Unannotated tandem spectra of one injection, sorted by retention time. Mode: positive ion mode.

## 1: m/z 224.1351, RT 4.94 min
mz | Height
224.1348 | 999
165.0597 | 403
141.9632 | 34
121.0684 | 243
119.0528 | 92
113.9671 | 70
105.0480 | 35
95.0519 | 42
93.0727 | 687
91.0569 | 184
79.0566 | 206
60.0829 | 73
58.0672 | 126

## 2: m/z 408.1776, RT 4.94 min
mz | Height
267.0946 | 212
249.0827 | 43
127.0429 | 66
107.0524 | 324
105.0367 | 999
69.0357 | 71

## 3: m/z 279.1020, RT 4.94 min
mz | Height
279.1016 | 999
219.0636 | 432
219.0431 | 30
204.0494 | 32
201.0524 | 348
173.0564 | 45
149.0279 | 644
57.0718 | 49

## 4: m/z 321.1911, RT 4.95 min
mz | Height
321.1894 | 144
303.1793 | 355
293.1945 | 128
275.1837 | 258
233.1731 | 46
196.1028 | 237
178.0917 | 410
168.1070 | 727
150.0959 | 753
136.0799 | 446
134.1007 | 51
126.0953 | 345
108.0841 | 999
83.0880 | 422
55.0562 | 256

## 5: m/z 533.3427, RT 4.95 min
mz | Height
498.3034 | 113
480.2919 | 627
462.2815 | 774
337.2631 | 160
319.2519 | 159
208.0701 | 105
199.1546 | 125
161.1377 | 164
159.1215 | 211
157.1063 | 107
147.1209 | 111
126.0260 | 999
105.0730 | 152
95.0884 | 154
93.0730 | 122
89.0624 | 203
81.0721 | 148
55.0562 | 99

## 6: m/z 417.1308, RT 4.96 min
mz | Height
417.1298 | 999
367.0915 | 386
263.0631 | 126
221.0509 | 124
207.0351 | 250
192.0838 | 260
180.0840 | 154
179.0390 | 185
177.0600 | 130
167.0757 | 188
161.0645 | 359
160.0569 | 156
133.0689 | 154
133.0326 | 154
132.0611 | 386
131.0533 | 344
123.0477 | 147
105.0732 | 138

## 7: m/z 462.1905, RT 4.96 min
mz | Height
417.1295 | 999
367.0925 | 79
263.0630 | 59
225.1186 | 62
207.0358 | 88
192.0839 | 111
167.0755 | 102
161.0647 | 154
160.0562 | 76
133.0690 | 62
132.0611 | 132
131.0530 | 94
123.0842 | 75
107.0890 | 64
105.0730 | 72
93.0726 | 71
91.0570 | 60
81.0724 | 70

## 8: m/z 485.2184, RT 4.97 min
mz | Height
379.1732 | 58
378.1642 | 911
257.1107 | 49
244.1026 | 125
243.0948 | 999
216.0831 | 84
172.0923 | 86

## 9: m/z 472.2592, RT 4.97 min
mz | Height
472.2576 | 80
347.1703 | 229
303.1794 | 221
180.1073 | 999
168.0706 | 58
138.0956 | 76
124.0795 | 112
120.0844 | 46
108.0476 | 68

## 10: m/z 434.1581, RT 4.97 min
mz | Height
417.1301 | 999
367.0925 | 134
263.0620 | 64
221.0514 | 64
207.0351 | 139
192.0838 | 129
180.0836 | 95
179.0393 | 69
167.0753 | 90
161.0645 | 181
160.0565 | 71
149.0282 | 97
133.0687 | 62
133.0326 | 64
132.0612 | 185
131.0534 | 150
105.0730 | 85
71.0877 | 68

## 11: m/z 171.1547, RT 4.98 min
mz | Height
171.1544 | 999
148.9819 | 163
130.9705 | 98
125.0999 | 101
111.0840 | 133
107.9540 | 71
93.0727 | 66
89.9427 | 59
89.0736 | 893
83.0880 | 282
72.0466 | 974
71.9314 | 40
69.0722 | 59
55.0562 | 211

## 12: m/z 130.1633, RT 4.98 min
mz | Height
130.1630 | 999
113.9672 | 41
88.1147 | 556
87.0067 | 139
84.0836 | 40
84.0468 | 43
78.0012 | 43
74.0988 | 96
74.0258 | 141
57.0719 | 87

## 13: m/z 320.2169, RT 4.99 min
mz | Height
239.1705 | 121
143.0746 | 102
125.0633 | 301
123.0842 | 235
121.1051 | 106
115.0788 | 204
113.0632 | 194
111.0476 | 190
109.1043 | 91
109.0683 | 134
107.0887 | 165
101.0626 | 158
99.0832 | 222
99.0469 | 161
97.0677 | 999
95.0885 | 93
81.0723 | 297
79.0565 | 124

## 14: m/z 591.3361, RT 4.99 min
mz | Height
591.3348 | 397
466.2466 | 52
343.1754 | 999
225.1452 | 64
211.1293 | 59
164.0755 | 175
136.0799 | 160

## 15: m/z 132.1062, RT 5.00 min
mz | Height
98.0103 | 52
97.0124 | 113
89.0047 | 123
88.0069 | 250
86.0990 | 999
69.0722 | 64

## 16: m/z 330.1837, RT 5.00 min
mz | Height
330.1825 | 221
208.0701 | 187
205.1649 | 821
187.1537 | 279
177.1692 | 202
163.1165 | 173
149.1370 | 770
147.1211 | 155
145.1057 | 157
126.0258 | 256
121.1048 | 512
109.1045 | 284
107.0888 | 999
95.0884 | 409
93.0727 | 409
81.0723 | 238
69.0720 | 180
67.0563 | 160

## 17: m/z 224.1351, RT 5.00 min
mz | Height
224.1347 | 999
165.0597 | 363
159.9742 | 40
141.9626 | 35
121.0684 | 222
119.0529 | 75
113.9673 | 77
95.0518 | 41
93.0727 | 708
91.0569 | 170
79.0566 | 242
60.0828 | 92
58.0670 | 136

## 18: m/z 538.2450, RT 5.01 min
mz | Height
267.0940 | 686
249.0832 | 87
164.0968 | 64
147.0695 | 125
129.0584 | 255
127.0431 | 87
123.0480 | 107
111.0476 | 52
107.0887 | 48
105.0368 | 999
99.0466 | 58
97.0312 | 166
91.0567 | 84
85.0310 | 695
83.0518 | 88
71.0513 | 638
69.0357 | 59
57.0355 | 101

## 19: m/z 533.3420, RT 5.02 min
mz | Height
498.3033 | 162
480.2913 | 754
462.2810 | 916
337.2620 | 283
319.2525 | 149
227.1501 | 139
213.1702 | 125
209.1389 | 172
208.0699 | 133
159.1219 | 160
133.1051 | 124
126.0258 | 999
119.0891 | 143
107.0889 | 142
105.0731 | 130
95.0883 | 164
93.0726 | 127
81.0724 | 169

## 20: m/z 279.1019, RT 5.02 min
mz | Height
279.1017 | 999
261.1559 | 23
219.0635 | 379
201.0527 | 317
173.0567 | 55
149.0279 | 538
121.0321 | 32
93.0726 | 28
57.0718 | 31

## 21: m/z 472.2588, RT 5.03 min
mz | Height
472.2583 | 85
347.1703 | 312
303.1794 | 208
180.1073 | 999
168.0705 | 66
138.0956 | 64
124.0794 | 104
120.0843 | 44
108.0476 | 67

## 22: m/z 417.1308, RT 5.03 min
mz | Height
417.1303 | 594
399.1193 | 138
367.0919 | 999
207.0348 | 215
192.0839 | 539
180.0834 | 128
179.0393 | 142
177.0598 | 136
161.0646 | 657
160.0567 | 263
133.0688 | 215
133.0325 | 177
132.0610 | 745
131.0532 | 699
123.0478 | 143
105.0732 | 239
104.0652 | 139
95.0520 | 126

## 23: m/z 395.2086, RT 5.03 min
mz | Height
395.2082 | 999
272.1362 | 635
271.1282 | 998
270.1214 | 64
254.1260 | 75
226.1293 | 414
212.1133 | 369
211.1059 | 43
198.0972 | 135
197.0890 | 42
124.0795 | 255
121.0922 | 52
120.0846 | 179
96.0835 | 60

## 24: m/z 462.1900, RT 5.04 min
mz | Height
417.1302 | 999
399.1190 | 192
387.1199 | 62
367.0919 | 421
207.0349 | 114
192.0838 | 269
191.0757 | 65
180.0835 | 59
177.0600 | 75
175.0807 | 73
161.0645 | 424
160.0567 | 186
133.0688 | 83
132.0610 | 327
131.0531 | 297
126.0259 | 84
115.0579 | 68
105.0729 | 134

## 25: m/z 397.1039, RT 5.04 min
mz | Height
397.1034 | 280
277.0425 | 999
273.1376 | 72
273.0838 | 97
272.1333 | 105
271.1273 | 41
183.0350 | 85
165.0233 | 353
153.0229 | 522
147.0481 | 120
125.0273 | 241
113.0267 | 286
97.0315 | 91

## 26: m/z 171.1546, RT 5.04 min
mz | Height
171.1543 | 999
148.9814 | 81
130.9706 | 67
125.0999 | 59
111.0838 | 113
107.9537 | 60
100.1150 | 52
93.0726 | 41
89.9425 | 42
89.0736 | 807
83.0880 | 238
72.0466 | 923
69.0718 | 43
55.0562 | 230

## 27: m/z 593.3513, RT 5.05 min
mz | Height
593.3502 | 999
469.2725 | 92
468.2624 | 168
344.1830 | 959
343.1752 | 595
299.1851 | 60
285.1681 | 382
283.1525 | 66
271.1523 | 109
270.1440 | 88
269.1365 | 49
225.1448 | 119
212.1369 | 117
211.1287 | 156
180.1076 | 47
164.0757 | 124
136.0796 | 136
83.0879 | 52

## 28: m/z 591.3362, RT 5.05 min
mz | Height
591.3347 | 612
467.2555 | 51
466.2461 | 76
343.1750 | 999
299.1841 | 721
283.1532 | 42
225.1447 | 85
211.1287 | 71
164.0752 | 160
136.0798 | 173
120.0843 | 56
86.0989 | 47

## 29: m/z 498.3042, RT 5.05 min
mz | Height
480.2884 | 280
462.2806 | 767
337.2628 | 396
319.2513 | 116
209.1386 | 112
208.0702 | 100
199.1539 | 108
185.1376 | 92
161.1375 | 88
159.1215 | 187
145.1056 | 117
133.1053 | 122
126.0258 | 999
119.0894 | 127
107.0888 | 114
105.0732 | 128
93.0728 | 103
81.0722 | 110

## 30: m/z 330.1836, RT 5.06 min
mz | Height
330.1823 | 276
208.0699 | 201
205.1649 | 896
187.1539 | 280
177.1692 | 190
163.1166 | 160
149.1369 | 707
147.1214 | 197
126.0258 | 295
121.1050 | 522
109.1047 | 327
107.0888 | 999
95.0885 | 519
93.0728 | 412
81.0722 | 311
79.0567 | 170
69.0721 | 214
67.0563 | 180

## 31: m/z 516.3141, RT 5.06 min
mz | Height
480.2923 | 317
462.2801 | 506
355.2727 | 99
337.2632 | 205
319.2523 | 76
199.1543 | 82
161.1370 | 90
159.1215 | 155
147.1211 | 118
145.1054 | 97
131.0897 | 77
130.0537 | 104
126.0258 | 999
119.0892 | 76
105.0730 | 131
95.0883 | 99
93.0727 | 88
81.0724 | 106

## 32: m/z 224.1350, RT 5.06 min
mz | Height
224.1347 | 999
165.0596 | 354
141.9629 | 37
121.0686 | 218
119.0528 | 77
113.9673 | 49
105.0480 | 37
95.0519 | 58
93.0727 | 698
91.0570 | 194
79.0566 | 211
77.0408 | 28
60.0828 | 85
58.0671 | 120

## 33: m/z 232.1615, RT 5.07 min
mz | Height
215.1340 | 47
157.0904 | 46
137.1002 | 75
125.0634 | 53
123.0842 | 129
115.0785 | 52
109.1043 | 69
101.0630 | 97
99.0470 | 266
97.0678 | 999
95.0886 | 132
79.0566 | 67
69.0718 | 49
67.0563 | 43
59.0511 | 60
57.0354 | 52

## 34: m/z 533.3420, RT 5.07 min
mz | Height
498.3032 | 92
480.2918 | 744
462.2808 | 454
337.2623 | 160
319.2513 | 76
199.1543 | 81
161.1374 | 85
159.1216 | 153
147.1213 | 89
145.1054 | 86
133.1052 | 84
126.0258 | 999
119.0892 | 94
108.0146 | 84
105.0731 | 99
95.0884 | 107
93.0727 | 88
81.0724 | 79

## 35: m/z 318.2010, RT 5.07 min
mz | Height
318.2011 | 105
157.0909 | 499
137.1001 | 57
123.0844 | 86
115.0788 | 170
111.0479 | 57
109.0681 | 98
101.0627 | 152
99.0471 | 999
97.0678 | 501
95.0885 | 152
93.0728 | 58
81.0723 | 66
73.0670 | 88
69.0720 | 81
67.0564 | 51
57.0355 | 85
55.0562 | 108

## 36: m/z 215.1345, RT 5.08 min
mz | Height
137.1007 | 81
123.0842 | 173
109.1045 | 94
106.0368 | 42
101.0631 | 86
99.0471 | 301
97.0679 | 999
95.0884 | 209
83.0510 | 47
79.0566 | 136
74.0987 | 106
69.0721 | 60
67.0563 | 45
59.0513 | 109
57.0355 | 104
55.0562 | 138

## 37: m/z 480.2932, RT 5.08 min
mz | Height
480.2897 | 147
462.2814 | 423
337.2622 | 249
319.2514 | 81
173.1376 | 80
161.1375 | 105
159.1219 | 144
147.1212 | 91
143.0899 | 94
133.1055 | 78
126.0257 | 999
119.0890 | 79
107.0889 | 102
105.0731 | 142
95.0883 | 121
93.0727 | 97
81.0722 | 155
67.0563 | 98

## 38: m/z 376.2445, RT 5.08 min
mz | Height
341.2061 | 207
323.1950 | 151
169.0909 | 157
157.0911 | 457
123.0842 | 325
121.1048 | 169
115.0788 | 235
111.0837 | 189
109.0679 | 222
101.0626 | 280
99.0471 | 999
97.0678 | 757
95.0883 | 275
83.0516 | 165
81.0722 | 211
73.0672 | 169
69.0721 | 164
55.0561 | 226

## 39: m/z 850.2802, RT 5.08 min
mz | Height
417.1300 | 999
399.1151 | 51
367.0926 | 291
207.0347 | 78
192.0839 | 245
191.0765 | 51
179.0391 | 41
177.0598 | 66
161.0646 | 339
161.0275 | 46
160.0571 | 123
133.0686 | 103
132.0611 | 336
131.0531 | 238
105.0730 | 80
103.0574 | 41

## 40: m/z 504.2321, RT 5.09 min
mz | Height
417.1295 | 42
379.1433 | 999
254.1249 | 277
226.1294 | 122
212.1132 | 159
148.0802 | 74
122.1002 | 56
108.0840 | 111
107.0524 | 62
88.0782 | 73

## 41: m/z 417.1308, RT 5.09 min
mz | Height
417.1304 | 250
399.1193 | 124
367.0919 | 999
207.0350 | 157
192.0839 | 495
191.0760 | 122
177.0600 | 132
161.0646 | 564
160.0567 | 256
133.0688 | 170
133.0325 | 107
132.0610 | 740
131.0531 | 625
123.0479 | 109
115.0578 | 100
105.0731 | 213
104.0652 | 116
103.0574 | 110

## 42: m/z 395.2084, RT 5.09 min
mz | Height
395.2078 | 995
272.1359 | 625
271.1281 | 999
270.1196 | 56
255.0968 | 50
254.1253 | 70
226.1293 | 488
212.1137 | 304
198.0975 | 158
197.0895 | 46
124.0794 | 240
121.0927 | 52
120.0844 | 150
107.0523 | 40
96.0834 | 61

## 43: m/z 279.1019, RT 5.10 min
mz | Height
279.1015 | 999
256.2002 | 20
219.0637 | 381
201.0525 | 249
173.0569 | 52
149.1003 | 55
149.0279 | 482
124.0913 | 20
105.0734 | 20
81.0725 | 32
57.0716 | 22

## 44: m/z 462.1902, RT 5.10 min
mz | Height
417.1301 | 999
399.1179 | 158
367.0919 | 471
207.0352 | 106
192.0839 | 271
191.0762 | 95
177.0597 | 71
175.0804 | 52
161.0646 | 417
160.0566 | 162
133.0688 | 97
133.0323 | 51
132.0610 | 359
131.0532 | 258
126.0258 | 55
123.0480 | 49
105.0731 | 113
104.0651 | 59

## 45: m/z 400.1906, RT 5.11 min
mz | Height
400.1893 | 88
347.2317 | 65
275.1725 | 222
264.1338 | 103
257.1614 | 77
247.1759 | 59
191.1123 | 68
189.0969 | 62
177.0962 | 566
163.0802 | 147
139.1161 | 68
137.0638 | 524
126.0258 | 999
121.0685 | 72
109.0682 | 104
108.0147 | 79
81.0723 | 125
69.0721 | 136

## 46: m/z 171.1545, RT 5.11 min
mz | Height
171.1543 | 985
148.9816 | 154
130.9703 | 80
125.1000 | 77
111.0837 | 133
111.0479 | 41
107.0884 | 49
93.0727 | 62
89.9426 | 109
89.0735 | 999
83.0879 | 312
72.0466 | 936
55.0562 | 276

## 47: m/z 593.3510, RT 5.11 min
mz | Height
593.3505 | 932
469.2686 | 75
468.2622 | 124
345.1813 | 42
344.1830 | 999
343.1760 | 558
299.1829 | 49
285.1677 | 390
283.1523 | 45
271.1523 | 172
270.1446 | 86
269.1364 | 53
225.1457 | 83
212.1371 | 118
211.1288 | 163
180.1075 | 66
164.0750 | 150
136.0802 | 165

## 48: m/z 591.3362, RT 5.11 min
mz | Height
591.3349 | 412
467.2560 | 49
466.2473 | 44
343.1753 | 999
299.1843 | 97
225.1455 | 68
211.1298 | 68
180.1073 | 46
164.0757 | 175
136.0798 | 191

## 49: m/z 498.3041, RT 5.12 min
mz | Height
480.2949 | 212
462.2780 | 874
434.3388 | 190
337.2629 | 397
319.2502 | 151
213.1697 | 164
209.1385 | 174
159.1217 | 147
157.1060 | 196
145.1052 | 148
133.1052 | 149
126.0258 | 999
119.0892 | 153
108.0509 | 287
105.0731 | 193
95.0884 | 171
93.0726 | 148
81.0724 | 212

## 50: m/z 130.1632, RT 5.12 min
mz | Height
130.1631 | 999
113.9671 | 51
96.0120 | 26
88.1147 | 472
87.0067 | 226
85.0672 | 23
84.0832 | 42
84.0469 | 20
78.0010 | 29
74.0987 | 115
74.0259 | 102
72.9395 | 22
70.0672 | 22
57.0719 | 87
55.0562 | 19

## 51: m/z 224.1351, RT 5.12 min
mz | Height
224.1350 | 999
200.9787 | 31
165.0598 | 364
159.9743 | 43
155.9800 | 35
141.9630 | 37
121.0685 | 237
119.0530 | 80
113.9673 | 61
95.0520 | 53
93.0728 | 657
91.0571 | 196
79.0566 | 200
60.0829 | 82
58.0671 | 144

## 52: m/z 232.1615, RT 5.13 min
mz | Height
215.1330 | 68
137.1004 | 121
125.0639 | 53
123.0844 | 133
109.1044 | 120
101.0629 | 156
99.0469 | 299
97.0679 | 999
95.0886 | 147
79.0568 | 71
69.0721 | 71
59.0512 | 55
57.0356 | 79

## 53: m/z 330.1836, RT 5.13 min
mz | Height
330.1838 | 282
208.0704 | 183
205.1650 | 950
187.1543 | 277
177.1692 | 231
149.1371 | 768
147.1214 | 197
145.1057 | 220
126.0257 | 266
121.1049 | 501
109.1048 | 274
107.0889 | 999
95.0885 | 399
93.0728 | 493
91.0571 | 159
81.0724 | 255
69.0720 | 201
67.0564 | 161

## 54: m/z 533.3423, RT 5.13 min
mz | Height
498.3044 | 134
480.2924 | 821
462.2813 | 784
337.2625 | 181
319.2519 | 97
161.1378 | 94
159.1218 | 177
157.1061 | 92
147.1214 | 99
145.1059 | 97
133.1056 | 99
126.0259 | 999
119.0891 | 85
107.0888 | 102
105.0732 | 123
95.0885 | 93
93.0727 | 88
81.0725 | 103

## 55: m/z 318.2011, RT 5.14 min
mz | Height
318.2008 | 238
283.1625 | 507
237.1558 | 914
219.1446 | 257
175.1534 | 221
157.0910 | 513
145.1060 | 188
135.1211 | 157
123.0841 | 234
121.1050 | 620
115.0790 | 436
109.0682 | 170
107.0889 | 886
101.0629 | 579
99.0472 | 996
97.0679 | 999
95.0885 | 280
93.0729 | 252

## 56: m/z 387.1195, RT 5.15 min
mz | Height
387.1187 | 479
369.1077 | 131
337.0809 | 700
221.0661 | 135
209.0510 | 127
207.0359 | 235
179.0390 | 139
162.0725 | 999
161.0646 | 327
147.0486 | 450
145.0695 | 262
131.0532 | 682
130.0453 | 401
105.0731 | 149
103.0575 | 124
102.0496 | 174
95.0519 | 134
81.0723 | 134

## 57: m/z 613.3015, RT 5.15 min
mz | Height
516.3135 | 213
498.3034 | 459
480.2919 | 627
462.2810 | 999
337.2623 | 331
319.2518 | 203
227.1501 | 188
213.1702 | 103
209.1389 | 235
208.0701 | 125
199.1544 | 141
159.1217 | 138
157.1059 | 115
145.1057 | 101
126.0258 | 694
119.0892 | 102
107.0888 | 106
95.0883 | 95

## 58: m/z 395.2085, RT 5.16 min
mz | Height
395.2084 | 854
272.1362 | 681
271.1283 | 999
270.1212 | 48
255.0954 | 44
254.1249 | 84
226.1290 | 470
212.1131 | 303
211.1059 | 53
198.0977 | 183
124.0796 | 242
121.0925 | 46
120.0846 | 170
107.0523 | 55
81.0723 | 59

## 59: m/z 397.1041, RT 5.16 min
mz | Height
397.1033 | 339
285.0841 | 72
277.0425 | 482
273.1350 | 42
273.0836 | 156
272.1360 | 999
212.1137 | 53
198.0969 | 59
183.0347 | 67
165.0233 | 294
153.0229 | 305
147.0483 | 153
126.0952 | 71
125.0271 | 274
113.0268 | 159
97.0315 | 120
83.0881 | 130
55.0562 | 99

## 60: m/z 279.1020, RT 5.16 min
mz | Height
279.1017 | 999
219.0636 | 409
201.0523 | 335
173.0568 | 83
149.0278 | 605
57.0718 | 27

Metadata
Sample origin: Mus musculus
Instrument: Q Exactive
Study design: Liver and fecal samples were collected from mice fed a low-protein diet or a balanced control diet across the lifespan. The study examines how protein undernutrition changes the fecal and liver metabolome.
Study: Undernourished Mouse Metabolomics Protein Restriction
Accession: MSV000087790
